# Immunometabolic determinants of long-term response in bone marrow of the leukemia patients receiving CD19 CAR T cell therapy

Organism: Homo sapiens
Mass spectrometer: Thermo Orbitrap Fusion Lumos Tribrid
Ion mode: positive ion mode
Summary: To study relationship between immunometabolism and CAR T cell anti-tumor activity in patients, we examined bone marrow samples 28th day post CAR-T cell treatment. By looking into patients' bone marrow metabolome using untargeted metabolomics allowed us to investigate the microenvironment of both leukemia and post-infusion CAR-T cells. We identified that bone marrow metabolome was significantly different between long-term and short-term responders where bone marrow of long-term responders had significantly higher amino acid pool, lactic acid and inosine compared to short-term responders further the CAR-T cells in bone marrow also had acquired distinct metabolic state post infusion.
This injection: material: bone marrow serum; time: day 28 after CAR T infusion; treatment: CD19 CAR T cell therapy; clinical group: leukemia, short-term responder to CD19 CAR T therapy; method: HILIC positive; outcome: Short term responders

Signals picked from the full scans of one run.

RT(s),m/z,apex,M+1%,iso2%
511,127.0867,2.5e5,-,-
511,157.1699,2.2e5,-,-
511,371.0471,1.6e5,-,-
511,100.0757,1.5e5,-,-
511,353.0744,3.7e5,-,-
511,234.0826,3.1e5,-,-
511,84.0807,2.5e5,-,-
511,207.0142,1.6e5,-,-
512,175.0826,8.8e5,-,-
512,132.0654,4.5e5,-,-
512,197.0645,2.5e5,-,-
512,114.0550,2.2e5,-,-
513,368.1063,2.4e5,-,-
513,346.1244,1.9e5,-,-
513,288.1444,3.9e5,-,-
513,88.0393,3.8e5,-,-
513,277.0384,2.5e5,-,-
513,265.1772,2.3e5,-,-
514,150.0137,1.0e6,-,-
514,318.0649,5.2e5,-,-
514,310.9992,1.9e5,-,-
514,104.9923,1.1e6,-,-
514,150.0761,3.1e5,-,-
514,241.0234,1.9e5,-,-
515,124.0869,6.2e5,-,-
515,236.9982,2.3e5,-,-
516,302.1600,1.6e6,17,-
516,126.1365,1.2e6,-,-
516,87.0553,1.3e6,-,-
516,345.0757,8.5e5,-,-
516,203.0527,5.1e5,-,-
516,323.0939,2.4e5,-,-
516,317.0769,2.2e5,-,-
516,251.1003,2.0e5,-,-
517,331.0602,1.3e6,-,-
517,116.0342,6.6e5,-,-
517,334.1860,6.2e5,-,-
517,118.0863,6.0e5,-,-
517,303.0613,4.1e5,-,-
517,279.1010,3.4e5,-,-
